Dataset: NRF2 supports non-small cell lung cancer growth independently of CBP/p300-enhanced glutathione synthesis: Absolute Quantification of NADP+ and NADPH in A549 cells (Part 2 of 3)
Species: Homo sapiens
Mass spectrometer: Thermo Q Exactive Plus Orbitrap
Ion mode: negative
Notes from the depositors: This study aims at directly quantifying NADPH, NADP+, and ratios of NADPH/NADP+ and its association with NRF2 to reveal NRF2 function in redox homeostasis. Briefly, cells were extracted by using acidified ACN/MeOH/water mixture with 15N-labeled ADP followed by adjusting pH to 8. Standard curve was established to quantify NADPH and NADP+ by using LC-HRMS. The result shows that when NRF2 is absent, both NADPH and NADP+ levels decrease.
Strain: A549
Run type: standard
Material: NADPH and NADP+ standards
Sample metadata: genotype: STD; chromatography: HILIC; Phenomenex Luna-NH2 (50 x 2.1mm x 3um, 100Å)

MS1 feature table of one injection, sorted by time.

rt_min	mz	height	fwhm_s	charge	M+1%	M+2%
3.21	157.051	1.4e5	13	-	-	-
3.22	171.030	7.3e4	10	-	-	-
3.22	187.025	3.1e4	9	-	-	-
3.22	71.014	9.5e5	3	1	4	-
3.22	111.045	3.8e4	10	-	-	-
3.22	183.030	3.5e4	13	-	-	-
3.22	199.098	3.3e4	14	-	-	-
3.22	229.145	3.2e4	11	-	-	-
3.22	75.009	3.2e4	33	-	-	-
3.23	130.023	1.4e5	11	-	-	-
3.23	159.030	7.4e4	8	-	-	-
3.23	118.942	6.5e4	8	-	-	-
3.23	185.082	4.5e4	12	-	-	-
3.23	76.970	3.1e5	4	-	-	-
3.23	103.004	7.0e4	7	-	-	-
3.23	172.081	6.3e4	7	-	-	-
3.23	200.946	5.3e4	8	-	-	-
3.23	282.948	3.7e4	10	-	-	-
3.23	248.978	3.2e4	2	-	-	-
3.23	450.980	2.9e4	4	-	-	-
3.23	139.040	2.7e4	14	-	-	-
3.24	94.981	1.1e6	7	-	-	-
3.24	85.030	9.9e5	2	-	-	-
3.24	178.963	8.7e4	9	-	-	-
3.24	215.129	5.8e4	7	-	-	-
3.24	221.046	4.7e4	21	-	-	-
3.24	126.997	2.8e4	14	-	-	-
3.25	131.024	2.7e4	11	-	-	-
3.25	193.050	5.1e4	27	-	-	-
3.25	152.918	4.7e4	8	-	-	-
3.25	255.088	4.5e4	5	-	-	-
3.25	95.953	2.9e4	8	-	-	-
3.26	276.931	1.3e5	11	-	-	-
3.26	309.171	9.0e4	11	1	21	-
3.26	358.934	2.9e4	8	-	-	-
3.27	68.996	1.4e5	8	-	-	-
3.27	145.014	1.2e5	10	-	-	-
3.27	98.025	2.6e4	20	-	-	-
3.27	98.956	1.0e5	8	-	-	-
3.27	254.950	7.8e4	10	-	-	-
3.27	248.978	3.5e4	2	-	-	-
3.28	156.057	8.8e5	2	-	-	-
3.28	85.030	8.0e5	4	1	6	-
3.28	79.958	7.0e4	9	-	-	-
3.28	194.928	6.8e4	9	-	-	-
3.28	359.171	3.1e4	3	-	-	-
3.29	173.961	3.6e4	3	-	-	-
3.30	156.944	1.2e6	5	-	-	-
3.30	76.970	3.3e5	2	-	-	-
3.30	223.061	2.7e4	28	-	-	-
3.30	99.009	2.6e4	4	-	-	-
3.32	149.061	3.4e4	17	-	-	-
3.32	94.981	1.1e6	4	-	-	-
3.32	73.030	4.7e5	3	-	-	-
3.32	171.067	1.5e5	13	-	-	-
3.32	172.096	5.4e4	5	-	-	-
3.32	221.009	4.7e4	11	-	-	-
3.33	141.032	3.0e4	6	-	-	-
3.34	219.962	5.3e4	93	-	-	-
3.34	80.975	3.2e4	4	-	-	-
3.34	126.997	2.7e4	4	-	-	-
3.34	172.081	5.3e4	6	-	-	-
3.34	235.061	3.0e4	15	-	-	-
3.34	357.062	2.8e4	6	-	-	-
3.35	664.118	7.6e4	3	-	-	-
3.36	73.030	4.6e5	5	-	-	-
3.37	135.046	7.1e4	25	-	-	-
3.37	574.994	3.3e4	36	-	-	-
3.37	296.941	3.4e4	16	-	-	-
3.38	207.030	1.3e5	16	-	-	-
3.38	141.001	4.0e4	32	-	-	-
3.38	94.981	1.1e6	6	-	-	-
3.38	216.983	3.7e4	21	-	-	-
3.39	68.996	1.3e5	14	-	-	-
3.39	201.990	2.8e4	6	-	-	-
3.40	141.005	3.8e4	3	-	-	-
3.40	150.002	3.8e4	31	-	-	-
3.40	235.025	3.2e4	18	-	-	-
3.40	89.025	1.8e5	62	-	-	-
3.40	163.040	3.4e4	17	-	-	-
3.42	200.953	2.7e4	28	-	-	-
3.43	173.962	3.9e4	16	-	-	-
3.43	126.997	2.7e4	16	-	-	-
3.44	141.012	3.3e5	17	-	-	-
3.44	351.041	6.9e4	3	-	-	-
3.44	172.081	4.9e4	7	-	-	-
3.44	732.983	3.1e4	34	-	-	-
3.44	240.871	1.4e5	9	-	-	-
3.45	193.014	7.1e4	19	-	-	-
3.45	172.965	6.4e4	4	-	-	-
3.45	141.028	4.9e4	10	-	-	-
3.45	160.893	4.1e4	6	-	-	-
3.45	217.034	2.8e4	9	-	-	-
3.46	94.981	1.1e6	1	-	-	-
3.46	200.987	2.4e5	19	-	-	-
3.46	122.033	4.2e4	13	-	-	-
3.46	237.040	2.9e4	25	-	-	-
3.46	216.972	2.6e4	27	-	-	-
3.47	141.013	3.2e5	13	-	-	-
3.47	172.950	8.7e4	13	-	-	-
3.47	156.944	1.3e6	5	-	-	-
3.47	175.043	1.0e6	4	-	-	-
3.47	238.870	9.6e4	8	-	-	-
3.47	234.872	8.6e4	8	-	-	-
3.47	172.096	4.4e4	2	-	-	-
3.47	236.185	2.7e4	17	-	-	-
3.48	172.965	7.9e4	4	-	-	-
3.48	239.872	6.3e4	8	-	-	-
3.48	242.873	5.8e4	6	-	-	-
3.48	236.870	5.7e4	8	-	-	-
3.48	172.969	3.0e4	3	-	-	-
3.48	232.967	2.9e4	16	-	-	-
3.49	73.030	4.5e5	2	-	-	-
3.49	237.871	9.2e4	8	-	-	-
3.49	121.030	6.1e5	13	-	-	-
3.49	162.894	3.8e4	7	-	-	-
3.50	141.012	3.0e5	5	-	-	-
3.51	76.970	3.2e5	3	-	-	-
3.52	78.959	5.0e5	3	-	-	-
3.52	232.937	3.1e4	33	-	-	-
3.52	96.970	5.4e5	3	-	-	-
3.52	155.951	3.8e4	10	-	-	-
3.53	179.035	2.8e5	14	1	11	-
3.53	172.951	8.5e4	11	-	-	-
3.53	209.045	5.0e4	36	-	-	-
3.53	276.941	4.2e4	8	-	-	-
3.53	172.096	3.8e4	3	-	-	-
3.53	202.030	2.8e4	4	-	-	-
3.53	78.959	6.1e5	2	-	-	-
3.53	99.007	2.1e5	2	-	-	-
3.53	546.020	3.0e4	17	-	-	-
3.53	101.025	2.7e4	5	-	-	-
3.54	94.981	1.1e6	5	-	-	-
3.54	65.015	1.1e5	20	-	-	-
3.54	178.973	8.8e4	6	-	-	-
3.54	174.947	8.5e4	5	-	-	-
3.54	358.945	2.9e4	6	-	-	-
3.54	148.008	1.1e5	10	-	-	-
3.55	61.988	1.5e6	4	-	-	-
3.55	73.030	4.5e5	5	-	-	-
3.55	141.012	3.5e5	5	-	-	-
3.55	172.951	9.3e4	5	-	-	-
3.55	253.075	2.7e4	8	-	-	-
3.57	116.929	1.3e6	4	-	-	-
3.57	172.080	3.4e4	4	-	-	-
3.57	211.025	2.9e4	20	-	-	-
3.58	99.926	5.1e5	4	-	-	-
3.58	76.970	2.9e5	1	-	-	-
3.59	94.981	1.1e6	1	-	-	-
3.59	73.030	4.0e5	2	-	-	-
3.59	172.965	7.5e4	2	-	-	-
3.60	141.012	3.0e5	5	-	-	-
3.60	114.934	1.6e5	3	-	-	-
3.60	117.929	4.8e5	2	-	-	-
3.60	100.926	1.4e5	2	-	-	-
3.60	93.035	1.0e5	5	-	-	-
3.60	232.937	2.7e4	4	-	-	-
3.62	73.030	4.7e5	2	-	-	-
3.62	114.934	3.6e5	1	-	-	-
3.62	457.999	4.4e4	16	-	-	-
3.62	376.997	3.2e4	14	-	-	-
3.63	68.996	1.3e5	18	-	-	-
3.63	614.985	4.0e4	27	-	-	-
3.63	274.881	3.7e5	9	-	-	-
3.63	290.894	9.0e4	7	-	-	-
3.63	182.018	4.3e4	12	-	-	-
3.63	327.062	3.3e4	3	-	-	-
3.63	173.962	3.2e4	4	-	-	-
3.63	261.186	2.8e4	23	-	-	-
3.63	159.939	2.7e4	9	-	-	-
3.64	94.981	1.2e6	6	-	-	-
3.64	273.883	8.4e5	8	1	7	-
3.64	196.903	6.6e5	8	-	-	-
3.64	118.927	2.4e5	3	-	-	-
3.64	159.893	2.1e5	7	-	-	-
3.64	158.939	1.8e5	8	-	-	-
3.64	172.965	7.4e4	6	-	-	-
3.64	178.893	5.5e4	9	-	-	-
3.64	348.866	4.4e4	7	-	-	-
3.64	117.929	9.7e5	5	-	-	-
3.64	177.903	5.0e5	4	-	-	-
3.64	100.926	3.2e5	3	-	-	-
3.64	175.909	3.3e4	7	-	-	-
3.64	272.899	2.9e4	5	-	-	-
3.65	193.911	4.7e4	7	-	-	-
3.65	216.982	4.3e4	6	-	-	-
3.65	310.990	3.6e4	9	-	-	-
3.65	270.889	2.0e5	9	-	-	-
3.65	428.838	8.8e4	7	-	-	-
3.65	197.910	3.2e4	8	-	-	-
3.66	174.901	1.0e5	8	-	-	-
3.66	116.926	1.3e5	3	-	-	-
3.66	60.020	4.3e4	1	-	-	-
3.67	116.933	5.5e4	3	-	-	-
3.67	271.889	2.7e4	7	-	-	-
3.68	192.911	7.8e5	9	-	-	-
3.68	194.913	7.7e4	8	-	-	-
3.68	275.880	6.4e4	8	-	-	-
3.68	107.051	4.5e4	21	-	-	-
3.68	332.850	4.0e4	8	-	-	-
